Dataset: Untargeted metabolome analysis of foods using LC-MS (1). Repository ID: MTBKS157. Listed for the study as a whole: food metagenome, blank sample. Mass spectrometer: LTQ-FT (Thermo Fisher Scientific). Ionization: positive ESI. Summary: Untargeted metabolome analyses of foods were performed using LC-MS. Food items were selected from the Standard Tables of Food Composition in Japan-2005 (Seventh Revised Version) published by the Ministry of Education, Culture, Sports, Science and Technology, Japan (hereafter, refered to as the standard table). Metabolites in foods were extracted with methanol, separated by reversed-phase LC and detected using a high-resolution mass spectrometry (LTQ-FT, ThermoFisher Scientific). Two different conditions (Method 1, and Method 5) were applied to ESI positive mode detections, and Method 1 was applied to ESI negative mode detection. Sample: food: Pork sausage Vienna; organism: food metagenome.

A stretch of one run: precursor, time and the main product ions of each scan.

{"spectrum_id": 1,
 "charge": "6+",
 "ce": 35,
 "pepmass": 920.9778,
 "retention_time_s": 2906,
 "msms": [[1067.9338, 999], [989.9968, 725], [1064.3104, 616], [965.2898, 361], [995.6380, 284], [1958.6130, 279], [1038.4147, 270], [1065.5409, 251], [1060.8853, 244], [1968.9299, 218], [890.0130, 181], [1022.4328, 176], [1066.5239, 172], [1845.6381, 161], [886.8673, 135], [966.1182, 126], [1044.2253, 125], [977.9908, 112]]}

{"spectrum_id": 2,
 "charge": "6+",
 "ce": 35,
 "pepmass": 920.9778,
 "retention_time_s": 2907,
 "msms": [[1976.4540, 999], [1067.8516, 438], [1990.5354, 326], [1064.3009, 202], [965.2492, 175], [1966.0471, 149], [1960.5680, 139], [989.9719, 127], [1947.7826, 113], [1909.0081, 98], [1080.1624, 97], [889.9324, 84], [1044.2573, 72], [887.1823, 71], [876.1769, 67], [1981.2733, 65], [1991.8040, 65], [1075.8186, 62]]}

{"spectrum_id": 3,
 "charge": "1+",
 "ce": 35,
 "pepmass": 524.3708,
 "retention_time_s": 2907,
 "msms": [[506.4001, 999], [184.0330, 94], [502.2844, 45], [435.8228, 32], [514.9869, 31], [371.1967, 29], [465.8234, 22]]}

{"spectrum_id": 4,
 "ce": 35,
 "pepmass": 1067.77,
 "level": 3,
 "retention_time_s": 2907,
 "msms": [[919.0438, 999], [1015.3912, 792], [868.4995, 786], [1054.1000, 782], [681.0853, 666], [1038.1526, 610], [1054.7437, 390], [982.7015, 385], [1011.7047, 372], [589.5449, 314], [403.8012, 303], [1050.4014, 291], [1026.6366, 272], [683.8846, 253], [689.5388, 240], [627.1046, 218], [744.6992, 217], [644.4525, 217]]}

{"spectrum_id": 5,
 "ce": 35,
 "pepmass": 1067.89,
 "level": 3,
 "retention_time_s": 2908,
 "msms": [[1054.1526, 999], [1028.7827, 333], [982.5256, 327], [443.3676, 304], [868.1504, 184], [918.9260, 171], [1038.0330, 155], [780.5281, 144], [589.9001, 128], [888.0679, 120], [1039.0129, 115], [1016.1948, 92], [488.4395, 89], [813.5891, 84], [852.0686, 74], [1020.9430, 74], [815.9966, 72], [574.5050, 71]]}

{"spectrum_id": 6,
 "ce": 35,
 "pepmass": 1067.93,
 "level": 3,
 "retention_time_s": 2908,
 "msms": [[917.8658, 999], [1019.5039, 444], [1054.2524, 439], [989.8684, 332], [869.1143, 280], [901.7522, 267], [1018.4248, 220], [965.6564, 215], [919.1639, 209], [844.5651, 191], [737.5552, 184], [862.5051, 184], [959.3599, 163], [940.5714, 152], [731.7011, 151], [680.8293, 149], [687.6799, 135], [1009.1597, 130]]}

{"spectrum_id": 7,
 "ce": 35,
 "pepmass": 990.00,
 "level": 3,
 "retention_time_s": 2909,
 "msms": [[928.6277, 999], [888.4561, 909], [552.4132, 833], [731.2656, 772], [629.6130, 515], [444.4477, 206]]}

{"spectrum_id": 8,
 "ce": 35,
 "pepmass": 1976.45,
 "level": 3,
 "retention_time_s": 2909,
 "msms": [[1957.6648, 999], [1953.5171, 229], [1949.2112, 137], [1900.1038, 126], [1886.7026, 93], [1828.1245, 62], [1773.8638, 59], [1884.0144, 56], [1954.6790, 42], [961.0824, 41], [957.3684, 40], [1935.5464, 39], [1875.9668, 38], [1869.9927, 35], [1968.5432, 35], [1961.8164, 34], [1921.1599, 32], [1913.2244, 31]]}

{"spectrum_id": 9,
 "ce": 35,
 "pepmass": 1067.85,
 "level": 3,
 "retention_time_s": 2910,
 "msms": [[1055.5214, 999], [974.2169, 954], [976.5956, 939], [918.0029, 899], [718.7602, 821], [1059.3524, 625], [813.9890, 545], [1021.3972, 468], [963.0530, 440], [731.1615, 319], [745.4883, 318], [917.1162, 299], [927.3063, 293], [538.6416, 271], [733.5649, 260], [1029.2837, 236], [1018.5399, 158], [960.6321, 144]]}

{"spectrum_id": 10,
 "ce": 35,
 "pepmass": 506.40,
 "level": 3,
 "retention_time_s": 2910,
 "msms": [[447.3709, 999], [240.2745, 51], [267.2433, 37], [323.6096, 37]]}

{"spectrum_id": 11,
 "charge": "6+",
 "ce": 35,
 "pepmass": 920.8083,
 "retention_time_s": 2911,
 "msms": [[1979.2699, 999], [1064.2407, 597], [1067.6565, 455], [989.7711, 326], [1866.9987, 316], [995.4187, 308], [965.2275, 281], [1060.7869, 218], [887.0179, 201], [1021.9910, 197], [1038.2404, 188], [1991.9957, 154], [960.7161, 154], [1080.1418, 145], [991.7510, 111], [1034.5776, 109], [1030.9742, 102], [890.1076, 100]]}

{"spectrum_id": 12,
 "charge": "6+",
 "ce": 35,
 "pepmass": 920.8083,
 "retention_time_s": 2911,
 "msms": [[1067.8337, 999], [1064.3704, 537], [1022.2929, 355], [1938.6014, 327], [1974.9152, 321], [990.0799, 287], [1993.9581, 271], [886.8841, 261], [1080.0085, 213], [1065.5918, 210], [992.0036, 166], [995.2996, 166], [1060.7505, 148], [995.9632, 146], [1997.8577, 130], [1070.6714, 123], [988.5854, 119], [901.2283, 99]]}

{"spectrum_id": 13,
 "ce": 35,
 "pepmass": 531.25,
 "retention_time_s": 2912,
 "msms": [[416.1649, 999], [387.9114, 59], [303.0182, 21]]}

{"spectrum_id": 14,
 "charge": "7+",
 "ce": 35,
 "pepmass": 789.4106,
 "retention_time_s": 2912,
 "msms": [[890.1053, 999], [1997.8176, 754], [1979.8480, 510], [1866.9120, 239], [876.5451, 196], [1891.2765, 194], [1963.8259, 178], [875.9445, 167], [989.9664, 163], [1990.9944, 161], [887.4273, 121], [884.2957, 121], [844.7385, 119], [891.5009, 101], [890.8633, 97], [933.0547, 94], [1091.0369, 91], [774.4505, 91]]}

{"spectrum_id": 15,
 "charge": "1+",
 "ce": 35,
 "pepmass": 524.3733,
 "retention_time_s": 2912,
 "msms": [[506.4219, 999], [184.1137, 99], [458.7563, 43], [486.3000, 36], [396.9810, 33], [503.7025, 29], [508.5355, 28], [437.9616, 26], [451.4750, 23], [450.8231, 20]]}

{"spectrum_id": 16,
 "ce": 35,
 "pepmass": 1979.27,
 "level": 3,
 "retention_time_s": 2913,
 "msms": [[1973.9146, 999], [1965.7551, 159], [1963.3508, 124], [1801.9102, 110], [1956.8264, 87], [1966.5007, 55], [1877.9597, 54], [1967.5933, 54], [1922.9158, 39], [1972.2322, 29], [1888.2764, 25], [1945.0784, 20]]}

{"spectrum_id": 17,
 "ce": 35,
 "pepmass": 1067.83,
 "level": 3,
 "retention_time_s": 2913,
 "msms": [[1054.4934, 999], [900.2408, 484], [538.6128, 208], [469.1290, 182]]}

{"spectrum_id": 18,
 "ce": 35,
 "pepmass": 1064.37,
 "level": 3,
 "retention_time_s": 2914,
 "msms": [[964.3574, 999], [924.5569, 939], [973.1599, 327], [687.4097, 307], [897.7672, 269], [1001.8162, 253], [840.7064, 155], [841.5502, 123]]}

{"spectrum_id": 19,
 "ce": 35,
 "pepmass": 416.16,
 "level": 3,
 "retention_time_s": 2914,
 "msms": [[387.9159, 999], [303.1002, 531], [173.9584, 73], [215.1583, 22]]}

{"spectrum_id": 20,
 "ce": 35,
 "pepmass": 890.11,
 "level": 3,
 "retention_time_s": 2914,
 "msms": [[721.8592, 999], [883.5475, 920], [739.5118, 919], [656.2262, 423], [859.9045, 169], [776.5024, 153], [655.4211, 121]]}

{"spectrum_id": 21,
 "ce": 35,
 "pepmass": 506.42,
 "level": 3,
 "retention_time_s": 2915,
 "msms": [[447.2981, 999], [488.6805, 115], [310.9683, 76], [304.2425, 70], [307.4281, 66], [404.4427, 35], [426.6473, 31], [323.3849, 21]]}

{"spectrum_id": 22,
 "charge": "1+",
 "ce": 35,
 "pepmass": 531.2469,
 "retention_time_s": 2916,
 "msms": [[416.0343, 999], [387.8096, 104], [303.0842, 46], [489.8231, 33], [513.1137, 22]]}

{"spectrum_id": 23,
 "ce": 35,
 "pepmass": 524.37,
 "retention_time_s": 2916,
 "msms": [[506.4202, 999], [184.1420, 143], [512.1030, 91], [507.2245, 33], [198.9990, 33], [454.8138, 28], [478.5095, 23]]}

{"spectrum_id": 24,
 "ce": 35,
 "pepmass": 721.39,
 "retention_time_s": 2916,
 "msms": [[655.7619, 999], [703.5494, 338], [599.1271, 205], [679.7598, 202], [646.9052, 143], [688.6909, 135], [588.8442, 108], [587.2571, 99], [660.9516, 99], [700.8547, 97], [702.9101, 90], [694.3950, 86], [684.4493, 84], [374.2975, 79], [578.1420, 74], [689.4311, 71], [551.2790, 69], [534.5759, 69]]}

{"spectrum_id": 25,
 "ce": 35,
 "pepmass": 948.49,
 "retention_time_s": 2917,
 "msms": [[901.6735, 999], [893.8013, 647], [880.3508, 538], [874.3714, 372], [856.4736, 238], [925.8143, 217], [881.1668, 171], [927.5284, 171], [798.7292, 159], [736.7699, 154], [686.5512, 152], [930.4304, 115], [923.5028, 114], [854.5037, 106], [350.1277, 97], [812.9662, 80], [641.2797, 72], [797.3852, 70]]}

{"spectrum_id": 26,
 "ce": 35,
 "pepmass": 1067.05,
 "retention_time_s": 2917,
 "msms": [[1014.2273, 999], [990.8988, 431], [981.6748, 346], [1044.1609, 257], [962.7192, 221], [987.3428, 210], [941.1882, 161], [1024.1093, 147], [1009.3044, 145], [812.4152, 120], [873.1128, 109], [999.6024, 106], [907.3293, 69], [529.3677, 57], [421.4599, 57], [1050.9294, 52], [883.8447, 51], [836.6356, 49]]}

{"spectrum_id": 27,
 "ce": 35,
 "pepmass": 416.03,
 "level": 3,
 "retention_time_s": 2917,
 "msms": [[387.8056, 999], [303.0432, 911], [388.4139, 259], [174.0873, 54], [197.2508, 26], [215.2923, 23]]}

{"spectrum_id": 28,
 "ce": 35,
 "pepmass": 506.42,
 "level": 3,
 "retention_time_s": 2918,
 "msms": [[447.4203, 999], [163.0283, 89], [311.4624, 74], [299.3090, 29], [489.3964, 24], [216.7025, 21]]}

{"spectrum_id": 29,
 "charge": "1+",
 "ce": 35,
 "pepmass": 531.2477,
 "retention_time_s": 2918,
 "msms": [[416.1362, 999], [387.9025, 101], [302.9384, 34]]}

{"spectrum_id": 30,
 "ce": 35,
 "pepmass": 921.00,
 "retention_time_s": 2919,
 "msms": [[681.5010, 999], [884.2668, 895], [888.3068, 812], [886.8580, 681], [710.4841, 647], [774.1680, 644], [832.4163, 560], [890.2571, 486], [876.2596, 405], [709.8742, 384], [704.9856, 366], [438.0321, 361], [428.3959, 343], [824.3537, 290], [898.7071, 256], [808.3239, 213], [672.4010, 204], [814.8121, 176]]}

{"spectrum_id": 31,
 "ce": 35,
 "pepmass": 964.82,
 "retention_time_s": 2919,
 "msms": [[827.0178, 999], [916.0410, 993], [919.6389, 894], [936.9791, 691], [913.1165, 580], [614.7045, 564], [802.7974, 534], [753.3240, 531], [925.8995, 519], [898.5977, 480], [935.1068, 409], [900.7667, 395], [842.6841, 394], [651.1948, 386], [891.9559, 373], [946.4632, 370], [909.4680, 342], [897.1552, 337]]}

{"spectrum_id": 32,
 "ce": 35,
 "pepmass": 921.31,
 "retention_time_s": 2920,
 "msms": [[890.2363, 999], [783.0215, 441], [887.2971, 434], [888.2179, 420], [774.1304, 379], [901.4045, 377], [884.6747, 361], [631.4643, 340], [719.2979, 271], [651.6461, 271], [546.4996, 270], [821.3643, 266], [852.9412, 221], [787.0770, 220], [593.9317, 215], [709.5703, 203], [622.5007, 202], [889.3207, 192]]}

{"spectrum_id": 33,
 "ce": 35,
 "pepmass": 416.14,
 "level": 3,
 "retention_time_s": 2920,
 "msms": [[387.9930, 999], [303.0471, 814], [302.4453, 79], [174.0008, 53], [388.6306, 40]]}

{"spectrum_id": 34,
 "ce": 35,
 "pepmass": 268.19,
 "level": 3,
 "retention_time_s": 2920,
 "msms": [[212.1205, 999], [252.2310, 62]]}

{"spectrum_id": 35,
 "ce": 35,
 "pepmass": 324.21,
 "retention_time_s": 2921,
 "msms": [[268.1238, 999]]}

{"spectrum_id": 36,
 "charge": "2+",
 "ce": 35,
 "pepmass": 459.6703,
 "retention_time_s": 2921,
 "msms": [[450.7741, 999], [441.6184, 246], [436.9630, 31]]}

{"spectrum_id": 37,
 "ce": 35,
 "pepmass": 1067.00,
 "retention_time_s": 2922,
 "msms": [[1023.2391, 999], [1014.3719, 779], [993.0781, 413], [1052.5613, 159], [955.2291, 140], [1029.3955, 122], [940.4104, 108], [873.8055, 103], [1045.1139, 93], [1002.4547, 93], [1005.6813, 92], [1043.0122, 85], [986.1512, 74], [421.2477, 54], [906.6761, 53], [942.4897, 50], [1051.0417, 49], [1024.3678, 43]]}

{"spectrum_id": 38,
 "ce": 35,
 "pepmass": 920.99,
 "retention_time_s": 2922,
 "msms": [[888.3882, 999], [887.1431, 555], [769.1993, 377], [835.4573, 358], [899.0224, 358], [909.5377, 338], [743.7720, 224], [803.9274, 222], [877.5160, 218], [902.5204, 196], [846.2643, 177], [901.0858, 170], [700.5436, 169], [865.6016, 160], [889.8605, 160], [876.2991, 159], [622.9662, 156], [872.4796, 153]]}

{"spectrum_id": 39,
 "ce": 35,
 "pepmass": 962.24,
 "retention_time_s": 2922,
 "msms": [[873.8659, 999], [829.6442, 909], [918.0479, 546], [867.8724, 430], [836.4323, 400], [454.1407, 346], [685.6237, 330], [922.9948, 272], [902.6309, 252], [568.2788, 247], [338.7583, 237], [724.4277, 231], [803.9058, 205], [655.3973, 184], [830.3599, 128], [861.3860, 99], [918.8192, 67], [558.1266, 65]]}

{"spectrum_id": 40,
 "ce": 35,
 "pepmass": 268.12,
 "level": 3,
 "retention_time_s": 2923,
 "msms": [[212.0539, 999], [252.1765, 68]]}

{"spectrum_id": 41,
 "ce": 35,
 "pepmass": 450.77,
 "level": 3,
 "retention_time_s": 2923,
 "msms": [[441.7626, 999], [419.6611, 676], [386.3750, 570], [436.7086, 227], [411.1506, 126], [274.0930, 116], [232.0846, 113], [357.5769, 102], [354.6603, 84], [396.5109, 67], [295.1602, 64], [377.1222, 58], [187.0812, 58], [404.3305, 54], [296.1098, 53], [308.0946, 43], [395.8479, 39], [320.2812, 39]]}

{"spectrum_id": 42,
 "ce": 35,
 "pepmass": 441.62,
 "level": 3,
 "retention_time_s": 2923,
 "msms": [[419.8694, 999], [410.9415, 99], [432.8585, 47], [428.1412, 43]]}

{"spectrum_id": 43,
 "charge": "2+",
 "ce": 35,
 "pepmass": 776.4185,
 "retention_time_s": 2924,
 "msms": [[1061.6023, 999], [1062.6760, 598], [491.2931, 378], [709.7610, 357], [622.6786, 309], [719.6816, 305], [639.3201, 212], [948.5433, 184], [870.4791, 173], [673.5892, 147], [902.7422, 130], [654.1602, 123], [949.5622, 115], [696.6037, 110], [637.2765, 101], [718.8461, 98], [566.1650, 94], [370.2876, 87]]}

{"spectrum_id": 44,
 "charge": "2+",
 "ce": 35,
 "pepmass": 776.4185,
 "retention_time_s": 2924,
 "msms": [[1061.5945, 999], [1062.6608, 401], [696.2211, 303], [491.2783, 269], [622.7783, 146], [710.1350, 146], [767.7490, 143], [1063.8394, 140], [845.0869, 91], [948.4819, 89], [949.7155, 78], [636.5837, 67], [604.5015, 66], [653.2553, 64], [566.0137, 58], [710.9324, 57], [370.1521, 56], [801.4713, 54]]}

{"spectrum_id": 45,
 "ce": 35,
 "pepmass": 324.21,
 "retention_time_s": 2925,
 "msms": [[268.1804, 999], [212.0996, 31]]}

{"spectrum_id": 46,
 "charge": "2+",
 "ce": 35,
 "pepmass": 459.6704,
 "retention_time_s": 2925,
 "msms": [[450.8323, 999], [441.8473, 249], [593.4487, 21]]}

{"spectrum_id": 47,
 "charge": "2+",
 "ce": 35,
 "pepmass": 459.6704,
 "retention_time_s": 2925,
 "msms": [[451.3498, 999], [444.7410, 541], [442.1617, 74], [442.9487, 41], [445.4720, 26], [452.3804, 22]]}

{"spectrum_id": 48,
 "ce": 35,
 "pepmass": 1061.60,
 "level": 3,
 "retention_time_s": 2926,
 "msms": [[1033.6887, 999], [948.5601, 162], [785.5795, 34], [920.4768, 34], [1043.6851, 31], [630.4070, 27], [1019.7024, 24], [673.2850, 23], [475.2079, 21], [1044.4314, 20]]}

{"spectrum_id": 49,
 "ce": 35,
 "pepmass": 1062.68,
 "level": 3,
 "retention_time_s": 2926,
 "msms": [[1034.8317, 999], [1034.1523, 429], [719.2056, 205], [631.4662, 172], [932.7355, 161], [617.4733, 131], [949.6685, 102], [673.4548, 93], [1017.5164, 91], [838.4221, 80], [948.5789, 74], [292.8418, 53], [320.3579, 52], [637.1272, 52], [1045.8420, 47], [445.1471, 45]]}

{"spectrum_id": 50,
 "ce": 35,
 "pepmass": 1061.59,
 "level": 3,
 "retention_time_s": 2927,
 "msms": [[1033.7322, 999], [1043.7100, 88], [1015.7960, 83], [1018.1265, 70], [931.6068, 45], [741.5366, 31], [474.9955, 21]]}

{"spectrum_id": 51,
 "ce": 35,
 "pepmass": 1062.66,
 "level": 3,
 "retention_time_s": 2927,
 "msms": [[1034.5603, 999], [949.7738, 94], [1016.6937, 54], [931.7008, 32], [1028.0012, 32], [930.7856, 31], [819.7396, 28], [1044.5981, 26], [801.5210, 23]]}

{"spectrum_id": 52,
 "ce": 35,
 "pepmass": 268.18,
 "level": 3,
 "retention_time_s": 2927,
 "msms": [[212.1311, 999], [252.1449, 46]]}

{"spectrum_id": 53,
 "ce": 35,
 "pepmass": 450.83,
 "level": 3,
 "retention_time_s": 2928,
 "msms": [[441.7365, 999], [419.8793, 799], [386.2752, 579], [436.7900, 339], [419.2445, 300], [372.3335, 134], [377.3580, 118], [439.1356, 107], [413.3888, 105], [410.1469, 83], [428.0313, 79], [410.8675, 71], [405.3421, 69], [256.0078, 62], [274.1762, 56], [395.5050, 46], [442.5125, 44], [308.2348, 43]]}

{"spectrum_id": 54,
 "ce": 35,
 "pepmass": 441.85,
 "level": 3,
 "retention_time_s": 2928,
 "msms": [[419.7329, 999], [420.3507, 95], [410.8241, 50], [391.1788, 23], [297.9054, 22], [383.3927, 21]]}

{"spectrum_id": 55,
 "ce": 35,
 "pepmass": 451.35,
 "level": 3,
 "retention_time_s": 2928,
 "msms": [[442.1082, 999], [420.4682, 545], [386.6375, 405], [437.1669, 389], [419.6224, 338], [442.7730, 146], [411.5697, 91], [410.7112, 78], [257.1251, 40], [437.9527, 36], [401.8253, 34], [299.1539, 34], [405.8797, 32], [428.9108, 31], [387.3815, 31], [368.1286, 29], [439.2744, 28], [412.3289, 25]]}

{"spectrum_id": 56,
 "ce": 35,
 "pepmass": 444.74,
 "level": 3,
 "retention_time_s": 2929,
 "msms": [[413.2998, 999], [380.2401, 722], [435.9161, 451], [287.0477, 134], [257.3114, 115], [416.4507, 62], [381.4307, 48], [407.5490, 44], [329.1999, 35], [268.9241, 25], [371.3763, 25]]}

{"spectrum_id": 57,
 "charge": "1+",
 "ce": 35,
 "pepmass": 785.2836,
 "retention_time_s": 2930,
 "msms": [[478.2539, 999], [609.2001, 78], [463.6884, 63], [709.3500, 62], [655.2888, 45], [767.8442, 44], [767.1971, 43], [563.1280, 39], [408.0280, 34], [308.1920, 29], [591.3376, 29]]}

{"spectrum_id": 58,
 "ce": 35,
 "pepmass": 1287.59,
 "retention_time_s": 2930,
 "msms": [[1265.6359, 999], [1183.0664, 923], [932.6539, 713], [1140.6193, 556], [1217.8662, 527], [920.0919, 524], [1268.7124, 451], [1267.0752, 430], [1111.5258, 389], [1021.6248, 312], [891.7697, 246], [1022.8684, 210], [1164.3315, 208], [1051.2209, 206], [831.5200, 204], [805.2137, 172], [819.5876, 170], [929.0961, 170]]}

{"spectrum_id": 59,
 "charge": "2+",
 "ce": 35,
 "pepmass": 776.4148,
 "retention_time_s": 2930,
 "msms": [[1061.6450, 999], [1062.7391, 541], [710.2034, 287], [622.6849, 279], [491.2546, 221], [719.4320, 207], [944.5324, 177], [696.2865, 176], [1063.6892, 174], [636.6061, 163], [945.3262, 128], [653.7172, 122], [693.6212, 120], [882.6459, 116], [948.5806, 96], [673.4622, 94], [711.0772, 93], [1049.7285, 90]]}

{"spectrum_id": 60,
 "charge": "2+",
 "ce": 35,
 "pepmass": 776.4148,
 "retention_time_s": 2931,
 "msms": [[1061.6252, 999], [1062.6107, 476], [948.6199, 177], [491.1717, 139], [636.7653, 132], [710.2991, 123], [622.6678, 123], [719.1244, 105], [548.8401, 96], [695.9568, 94], [949.5684, 91], [727.5908, 87], [653.6736, 84], [696.6003, 80], [801.5392, 72], [758.2830, 64], [1033.5356, 62], [700.9965, 61]]}

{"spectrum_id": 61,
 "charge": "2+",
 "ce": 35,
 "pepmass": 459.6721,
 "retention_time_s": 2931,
 "msms": [[450.8206, 999], [441.8647, 273], [419.6444, 29], [308.1482, 22]]}

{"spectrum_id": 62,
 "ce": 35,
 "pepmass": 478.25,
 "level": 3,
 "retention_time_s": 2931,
 "msms": [[297.2493, 999], [460.2991, 372], [450.2240, 255], [304.3445, 197], [434.4657, 187], [416.3936, 100], [406.3425, 97], [405.4188, 93], [463.2913, 93], [418.2760, 57], [281.3798, 50], [284.2590, 46], [279.0906, 44], [400.2494, 41], [201.1669, 37], [311.7472, 28], [299.1314, 26], [251.1009, 25]]}

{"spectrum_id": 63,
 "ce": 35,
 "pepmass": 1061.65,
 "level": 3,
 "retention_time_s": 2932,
 "msms": [[1033.7959, 999], [1017.6362, 135], [948.4659, 132], [1016.6250, 96], [556.7888, 38], [673.5020, 34], [801.5374, 22]]}

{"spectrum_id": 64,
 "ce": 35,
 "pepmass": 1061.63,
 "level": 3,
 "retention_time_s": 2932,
 "msms": [[1033.5803, 999], [948.2406, 131], [930.7205, 124], [1017.8306, 81], [931.9889, 78], [948.8701, 59], [915.4470, 43], [1043.5037, 41]]}

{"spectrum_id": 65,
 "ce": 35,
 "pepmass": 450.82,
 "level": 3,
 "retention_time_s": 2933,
 "msms": [[441.7446, 999], [419.6601, 821], [386.2228, 479], [436.8532, 309], [410.8954, 121], [420.3967, 106], [439.2774, 84], [333.0616, 69], [308.2480, 46], [256.2064, 39], [372.2282, 34], [405.4665, 34], [442.5272, 28], [373.0069, 28], [257.1777, 25], [199.1370, 22]]}

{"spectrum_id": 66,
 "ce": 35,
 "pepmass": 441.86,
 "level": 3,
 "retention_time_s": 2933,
 "msms": [[419.7553, 999], [411.0810, 115], [420.4386, 111], [330.9794, 64], [424.7530, 36], [432.9035, 28], [297.9299, 23]]}

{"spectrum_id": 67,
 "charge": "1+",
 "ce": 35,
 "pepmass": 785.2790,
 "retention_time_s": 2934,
 "msms": [[478.3182, 999], [744.3282, 49], [585.7534, 48], [589.5756, 40], [761.3288, 38], [767.3317, 36], [674.2206, 32], [776.8531, 31], [746.9981, 26], [698.5555, 25], [699.4481, 24], [740.9274, 23], [752.4329, 21]]}

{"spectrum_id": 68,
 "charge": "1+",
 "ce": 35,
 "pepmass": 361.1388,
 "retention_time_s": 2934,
 "msms": [[333.1995, 999], [343.2205, 890], [315.2020, 368], [283.2296, 159], [325.1755, 121], [178.1056, 110], [301.2077, 80], [297.0639, 69], [273.2331, 65], [255.2197, 55]]}

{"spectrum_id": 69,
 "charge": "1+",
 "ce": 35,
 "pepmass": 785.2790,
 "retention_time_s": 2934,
 "msms": [[479.3414, 999], [478.3484, 458], [768.4077, 132], [667.2661, 130], [776.7473, 115], [604.3895, 92], [589.5870, 59], [415.2789, 56], [651.5613, 39], [701.4065, 35], [538.4514, 30], [439.5217, 25], [398.7060, 21]]}

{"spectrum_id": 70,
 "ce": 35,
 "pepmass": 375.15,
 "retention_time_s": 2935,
 "msms": [[194.0251, 999], [347.1718, 614], [357.2975, 210], [182.1273, 93], [315.1867, 90], [166.1050, 72], [213.0179, 35], [297.3603, 32], [152.1506, 32], [248.9791, 30], [298.2462, 30], [243.8907, 21], [161.0534, 21]]}

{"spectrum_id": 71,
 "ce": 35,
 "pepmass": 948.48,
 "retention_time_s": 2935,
 "msms": [[909.5931, 999], [901.8205, 471], [893.7751, 281], [883.2193, 145], [672.5217, 134], [916.4832, 82], [872.2629, 47], [895.1203, 40], [724.9758, 39], [704.4349, 37], [696.1995, 35], [933.7641, 31], [812.8828, 31], [662.1506, 27], [530.6858, 22]]}

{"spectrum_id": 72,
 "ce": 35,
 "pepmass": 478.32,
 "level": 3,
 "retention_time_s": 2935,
 "msms": [[297.1739, 999], [450.3810, 480], [304.1533, 380], [460.3613, 340], [406.2685, 224], [461.3438, 178], [401.1440, 130], [414.5895, 114], [147.0115, 97], [434.4355, 89], [405.4319, 87], [416.4016, 76], [342.9931, 70], [325.1910, 61], [251.0024, 53], [387.4080, 35], [347.2322, 35], [299.4166, 22]]}

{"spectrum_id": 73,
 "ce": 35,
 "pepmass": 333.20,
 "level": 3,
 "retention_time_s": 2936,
 "msms": [[315.2047, 999], [273.2094, 404], [255.1967, 248], [297.1797, 151], [279.2093, 37]]}

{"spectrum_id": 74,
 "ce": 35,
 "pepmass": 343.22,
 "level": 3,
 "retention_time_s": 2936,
 "msms": [[315.2286, 999], [283.2074, 663], [325.1014, 238], [297.2834, 191], [301.1831, 104], [178.0567, 69], [271.0871, 41]]}
